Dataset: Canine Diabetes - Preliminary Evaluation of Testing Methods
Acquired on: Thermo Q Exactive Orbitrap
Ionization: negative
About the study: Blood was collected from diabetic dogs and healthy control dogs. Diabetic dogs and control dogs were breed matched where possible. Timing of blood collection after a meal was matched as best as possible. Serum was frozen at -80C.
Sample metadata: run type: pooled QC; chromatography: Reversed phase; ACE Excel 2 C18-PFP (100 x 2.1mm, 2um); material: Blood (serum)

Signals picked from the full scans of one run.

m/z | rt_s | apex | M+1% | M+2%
806.8194 | 39 | 1.3e5 | 47 | -
960.7815 | 39 | 1.3e5 | - | -
874.8065 | 39 | 1.2e5 | 56 | -
733.3603 | 39 | 1.1e5 | - | -
835.3434 | 39 | 1.1e5 | - | -
805.8210 | 39 | 1.1e5 | - | -
823.8477 | 39 | 1.1e5 | - | -
877.3218 | 39 | 1.0e5 | 116 | -
695.8556 | 39 | 1.0e5 | - | -
970.8151 | 39 | 1.0e5 | - | -
899.8192 | 39 | 1.0e5 | - | -
952.7957 | 39 | 9.9e4 | - | -
996.8228 | 39 | 9.8e4 | - | -
801.3481 | 39 | 9.5e4 | 64 | -
552.8581 | 39 | 4.8e5 | - | -
196.9469 | 39 | 4.7e5 | - | -
620.8448 | 39 | 4.6e5 | - | -
484.8712 | 39 | 4.5e5 | - | -
944.8090 | 39 | 4.3e5 | 23 | 10
96.9598 | 39 | 3.6e5 | - | -
688.8318 | 39 | 3.6e5 | - | -
254.9167 | 39 | 3.1e5 | - | -
164.9475 | 39 | 3.0e5 | - | -
416.8831 | 39 | 2.7e5 | - | -
824.8061 | 39 | 2.6e5 | 28 | -
348.8955 | 39 | 2.3e5 | - | -
892.7948 | 39 | 2.2e5 | 25 | -
113.9808 | 39 | 1.3e5 | - | -
761.8387 | 39 | 1.3e5 | 52 | -
622.8444 | 39 | 9.8e4 | - | -
554.8581 | 39 | 9.1e4 | - | -
714.8429 | 39 | 4.1e5 | 17 | -
186.9294 | 39 | 2.6e5 | - | -
782.8297 | 39 | 2.4e5 | 31 | -
866.7977 | 39 | 2.1e5 | - | -
850.8173 | 39 | 1.6e5 | 45 | -
727.8474 | 39 | 1.6e5 | - | -
130.9578 | 39 | 1.3e5 | - | -
594.8430 | 40 | 6.6e5 | - | -
646.8566 | 40 | 6.3e5 | - | -
512.8789 | 40 | 5.7e5 | - | -
580.8662 | 40 | 3.9e5 | - | -
460.8657 | 40 | 3.4e5 | - | -
392.8778 | 40 | 3.2e5 | - | -
528.8529 | 40 | 3.0e5 | - | -
638.8260 | 40 | 3.0e5 | - | -
304.9034 | 40 | 2.8e5 | - | -
596.8402 | 40 | 2.6e5 | - | -
164.9570 | 40 | 2.0e5 | - | -
772.8011 | 40 | 1.9e5 | - | -
96.9693 | 40 | 1.4e5 | - | -
448.8392 | 40 | 5.4e5 | - | -
502.8500 | 40 | 5.3e5 | - | -
516.8263 | 40 | 4.1e5 | - | -
450.8362 | 40 | 4.0e5 | - | -
324.8900 | 40 | 4.0e5 | - | -
560.8084 | 40 | 3.9e5 | - | -
584.8144 | 40 | 3.4e5 | - | -
518.8238 | 40 | 3.4e5 | - | -
256.9027 | 40 | 3.2e5 | - | -
576.7824 | 40 | 3.0e5 | - | -
352.9120 | 40 | 2.4e5 | - | -
300.9020 | 40 | 1.1e5 | - | -
396.8252 | 40 | 1.1e5 | - | -
482.7923 | 40 | 6.7e5 | - | -
490.8246 | 40 | 6.2e5 | - | -
492.8213 | 40 | 6.1e5 | - | -
380.8515 | 40 | 6.0e5 | - | -
300.8844 | 40 | 5.5e5 | - | -
382.8487 | 40 | 4.8e5 | - | -
480.7955 | 40 | 4.6e5 | - | -
550.7794 | 40 | 4.3e5 | - | -
438.8102 | 40 | 4.3e5 | - | -
540.7502 | 40 | 4.2e5 | - | -
440.8075 | 40 | 4.1e5 | - | -
508.7953 | 40 | 3.9e5 | - | -
608.7374 | 40 | 3.7e5 | - | -
548.7826 | 40 | 3.6e5 | - | -
566.7530 | 40 | 3.4e5 | - | -
496.7691 | 40 | 3.2e5 | - | -
506.7978 | 40 | 3.2e5 | - | -
484.7887 | 40 | 3.2e5 | - | -
542.7486 | 40 | 2.8e5 | - | -
426.8295 | 40 | 2.6e5 | - | -
500.7642 | 40 | 2.0e5 | - | -
284.9247 | 40 | 1.9e5 | - | -
154.9283 | 40 | 1.3e5 | - | -
232.9144 | 40 | 1.2e5 | - | -
284.8458 | 40 | 1.2e5 | - | -
412.8076 | 40 | 6.8e5 | - | -
472.7635 | 40 | 6.6e5 | - | -
232.8967 | 40 | 6.2e5 | - | -
372.8199 | 40 | 5.9e5 | - | -
370.8228 | 40 | 5.7e5 | - | -
358.8427 | 40 | 5.1e5 | - | -
216.9373 | 40 | 4.7e5 | - | -
416.8014 | 40 | 4.0e5 | - | -
498.7665 | 40 | 3.7e5 | - | -
470.7666 | 40 | 3.7e5 | - | -
474.7600 | 40 | 3.7e5 | - | -
532.7186 | 40 | 3.3e5 | - | -
614.6826 | 40 | 3.3e5 | - | -
598.7080 | 40 | 3.1e5 | - | -
556.7248 | 40 | 2.8e5 | - | -
600.7069 | 40 | 2.8e5 | - | -
616.6817 | 40 | 2.7e5 | - | -
538.7535 | 40 | 2.1e5 | - | -
558.7225 | 40 | 2.0e5 | - | -
154.8983 | 40 | 2.0e5 | - | -
656.6671 | 40 | 1.9e5 | - | -
554.7273 | 40 | 1.8e5 | - | -
672.6434 | 40 | 1.7e5 | - | -
528.7241 | 40 | 1.6e5 | - | -
674.6391 | 40 | 1.5e5 | - | -
658.6644 | 40 | 1.4e5 | - | -
596.7126 | 40 | 1.3e5 | - | -
156.8955 | 40 | 1.3e5 | - | -
476.7569 | 40 | 1.2e5 | - | -
612.6843 | 40 | 1.2e5 | - | -
666.6064 | 40 | 1.1e5 | - | -
166.9244 | 40 | 1.0e5 | - | -
404.7758 | 40 | 7.5e5 | - | -
148.9497 | 40 | 5.4e5 | - | -
488.7374 | 40 | 5.3e5 | - | -
406.7727 | 40 | 4.8e5 | - | -
606.6519 | 40 | 4.3e5 | - | -
580.6477 | 40 | 3.9e5 | - | -
520.6920 | 40 | 3.8e5 | - | -
530.7209 | 40 | 3.7e5 | - | -
522.6898 | 40 | 3.6e5 | - | -
460.7378 | 40 | 3.6e5 | - | -
546.6956 | 40 | 3.6e5 | - | -
164.9272 | 40 | 3.4e5 | - | -
588.6788 | 40 | 3.3e5 | - | -
548.6929 | 40 | 3.2e5 | - | -
590.6771 | 40 | 2.9e5 | - | -
150.9469 | 40 | 2.3e5 | - | -
466.7288 | 40 | 2.1e5 | - | -
140.9181 | 40 | 2.0e5 | - | -
350.8105 | 40 | 2.0e5 | - | -
630.6579 | 40 | 1.8e5 | - | -
544.6991 | 40 | 1.7e5 | - | -
648.6349 | 40 | 1.7e5 | - | -
130.9836 | 40 | 1.6e5 | - | -
646.6361 | 40 | 1.6e5 | - | -
592.6747 | 40 | 1.6e5 | - | -
408.7687 | 40 | 1.5e5 | - | -
550.6904 | 40 | 1.5e5 | - | -
586.6827 | 40 | 1.4e5 | - | -
518.6949 | 40 | 1.3e5 | - | -
602.6567 | 40 | 1.3e5 | - | -
640.5992 | 40 | 1.3e5 | - | -
840.4837 | 40 | 1.0e5 | - | -
584.6422 | 40 | 9.4e4 | - | -
462.7348 | 41 | 7.1e5 | - | -
452.7055 | 41 | 6.2e5 | - | -
454.7026 | 41 | 6.2e5 | - | -
464.7314 | 41 | 5.4e5 | - | -
422.7471 | 41 | 4.7e5 | - | -
402.7788 | 41 | 4.6e5 | - | -
604.6536 | 41 | 3.8e5 | - | -
570.6185 | 41 | 3.8e5 | - | -
512.6598 | 41 | 3.6e5 | - | -
392.7500 | 41 | 3.5e5 | - | -
510.6617 | 41 | 3.3e5 | - | -
568.6200 | 41 | 3.2e5 | - | -
578.6495 | 41 | 3.1e5 | - | -
456.6997 | 41 | 3.1e5 | - | -
572.6154 | 41 | 2.9e5 | - | -
450.7086 | 41 | 2.9e5 | - | -
540.6620 | 41 | 2.4e5 | - | -
398.7404 | 41 | 2.2e5 | - | -
820.4253 | 41 | 2.2e5 | - | -
582.6450 | 41 | 1.9e5 | - | -
138.9209 | 41 | 1.9e5 | - | -
662.6131 | 41 | 1.9e5 | - | -
664.6103 | 41 | 1.8e5 | - | -
680.5853 | 41 | 1.7e5 | - | -
524.6866 | 41 | 1.5e5 | - | -
792.4278 | 41 | 9.1e4 | - | -
586.5938 | 41 | 5.8e5 | - | -
596.6228 | 41 | 5.8e5 | - | -
396.7437 | 41 | 5.7e5 | - | -
472.6739 | 41 | 4.5e5 | - | -
538.6643 | 41 | 4.0e5 | - | -
584.5963 | 41 | 4.0e5 | - | -
526.6375 | 41 | 3.6e5 | - | -
530.6331 | 41 | 2.6e5 | - | -
608.6498 | 41 | 2.2e5 | - | -
646.5492 | 41 | 1.9e5 | - | -
424.7435 | 41 | 1.9e5 | - | -
514.6573 | 41 | 1.8e5 | - | -
652.5833 | 41 | 1.5e5 | - | -
828.4563 | 41 | 1.4e5 | - | -
600.6179 | 41 | 1.3e5 | - | -
704.5034 | 41 | 1.3e5 | - | -
794.4208 | 41 | 1.2e5 | - | -
492.7317 | 41 | 1.2e5 | - | -
178.9777 | 41 | 1.2e5 | - | -
458.6969 | 41 | 1.0e5 | - | -
